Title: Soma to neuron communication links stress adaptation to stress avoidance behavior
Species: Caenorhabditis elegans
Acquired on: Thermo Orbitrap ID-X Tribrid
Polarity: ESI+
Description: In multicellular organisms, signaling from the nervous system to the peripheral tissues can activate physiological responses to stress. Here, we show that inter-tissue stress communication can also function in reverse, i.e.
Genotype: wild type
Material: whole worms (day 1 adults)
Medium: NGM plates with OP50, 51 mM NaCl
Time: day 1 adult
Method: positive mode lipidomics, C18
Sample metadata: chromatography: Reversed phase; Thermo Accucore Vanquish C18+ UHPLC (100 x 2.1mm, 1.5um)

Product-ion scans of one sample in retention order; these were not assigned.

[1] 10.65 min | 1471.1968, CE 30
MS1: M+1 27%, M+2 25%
```text
184.0731;100%
185.0768;5%
733.5646;3%
732.5496;3%
```

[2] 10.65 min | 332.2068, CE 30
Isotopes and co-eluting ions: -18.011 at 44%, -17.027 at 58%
```text
296.0830;100%
50.3101;95%
52.2966;91%
316.7176;89%
78.8933;87%
83.3833;79%
```

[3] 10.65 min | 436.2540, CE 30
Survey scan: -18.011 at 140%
```text
149.0238;100%
165.5937;97%
75.4741;89%
226.9134;85%
81.0174;81%
146.6870;80%
```

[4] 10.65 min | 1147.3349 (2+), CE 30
```text
184.0732;100%
792.5539;35%
733.4907;16%
340.7374;15%
256.9382;15%
672.0703;14%
687.4775;13%
```

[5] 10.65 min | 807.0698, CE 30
```text
184.0732;100%
86.0964;6%
185.0768;3%
146.9821;2%
```

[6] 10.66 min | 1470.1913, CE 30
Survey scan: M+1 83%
```text
184.0731;100%
732.5629;6%
```

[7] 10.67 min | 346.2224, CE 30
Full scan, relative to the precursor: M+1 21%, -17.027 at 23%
```text
186.9661;100%
66.9850;78%
141.9083;78%
80.0234;78%
```

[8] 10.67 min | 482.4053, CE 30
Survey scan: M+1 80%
```text
89.0596;100%
133.0857;97%
283.1765;83%
212.7182;41%
156.6979;38%
261.4612;34%
56.4540;32%
60.4748;31%
62.1670;31%
```

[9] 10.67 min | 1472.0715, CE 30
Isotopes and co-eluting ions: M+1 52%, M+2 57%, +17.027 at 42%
```text
184.0731;100%
185.0769;9%
1124.3011;2%
471.1571;2%
```

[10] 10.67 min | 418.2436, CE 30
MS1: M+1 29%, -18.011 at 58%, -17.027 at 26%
```text
211.8885;100%
67.0987;99%
100.7362;98%
150.1217;86%
```

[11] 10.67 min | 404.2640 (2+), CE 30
```text
490.3259;100%
146.5887;60%
113.4498;60%
113.1924;57%
617.7997;56%
420.2390;55%
```

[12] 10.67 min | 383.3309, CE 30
```text
383.3296;100%
55.1966;24%
177.4382;23%
116.8314;23%
198.9429;22%
137.5172;22%
63.0652;21%
```

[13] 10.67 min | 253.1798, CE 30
```text
111.1923;100%
71.6109;85%
96.9018;79%
67.2780;75%
```

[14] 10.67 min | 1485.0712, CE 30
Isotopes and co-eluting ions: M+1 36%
```text
184.0732;100%
185.0772;10%
695.4525;6%
772.5812;5%
1478.7229;4%
348.3214;4%
```

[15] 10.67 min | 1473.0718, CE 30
```text
184.0731;100%
185.0778;11%
1311.6862;4%
580.8033;4%
661.9279;3%
254.9949;3%
228.8910;3%
183.9291;3%
```

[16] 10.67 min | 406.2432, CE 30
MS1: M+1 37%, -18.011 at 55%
```text
82.7546;100%
57.1012;95%
348.2425;91%
215.9673;76%
108.9319;75%
```

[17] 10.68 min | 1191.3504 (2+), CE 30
```text
184.0724;100%
609.4849;29%
233.9817;20%
734.4885;19%
208.2634;19%
269.4324;18%
173.5862;17%
```

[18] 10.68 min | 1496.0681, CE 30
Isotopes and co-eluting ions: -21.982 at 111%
```text
184.0731;100%
1436.3792;9%
1056.4363;7%
677.1990;7%
```

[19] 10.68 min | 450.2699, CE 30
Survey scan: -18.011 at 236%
```text
328.8270;100%
301.5034;78%
87.3147;73%
64.7046;67%
```

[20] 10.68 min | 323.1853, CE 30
```text
168.9805;100%
155.6367;92%
52.4156;85%
```

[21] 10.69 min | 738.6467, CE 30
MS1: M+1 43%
```text
184.0733;100%
86.0963;2%
```

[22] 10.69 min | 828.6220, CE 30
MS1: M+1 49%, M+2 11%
```text
184.0732;100%
770.5682;7%
```

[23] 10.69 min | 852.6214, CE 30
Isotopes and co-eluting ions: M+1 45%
```text
184.0734;100%
625.5209;15%
490.3312;6%
502.3316;6%
191.7908;5%
735.5037;5%
```

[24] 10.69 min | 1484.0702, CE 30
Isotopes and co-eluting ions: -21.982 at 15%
```text
184.0731;100%
770.5671;12%
```

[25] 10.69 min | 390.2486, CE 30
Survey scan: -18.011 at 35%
```text
149.0229;100%
88.1126;16%
299.5753;16%
190.6894;14%
148.8545;13%
54.0995;13%
84.4303;13%
161.7679;11%
```

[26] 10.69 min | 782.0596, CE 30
```text
184.0731;100%
612.5070;4%
86.0963;3%
```

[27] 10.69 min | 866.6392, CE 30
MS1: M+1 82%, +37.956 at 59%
```text
184.0729;100%
808.6044;9%
```

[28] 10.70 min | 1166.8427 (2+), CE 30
```text
184.0720;100%
609.4903;32%
1781.9388;22%
873.7993;22%
222.0893;22%
```

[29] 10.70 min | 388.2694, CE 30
```text
88.1117;100%
62.0184;48%
53.6741;45%
189.7274;43%
66.4942;43%
51.8396;42%
122.9149;42%
50.1230;39%
```

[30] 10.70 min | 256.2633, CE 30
```text
256.2626;100%
87.4770;23%
50.5785;21%
74.1789;18%
64.2589;18%
70.4902;18%
56.6763;18%
```
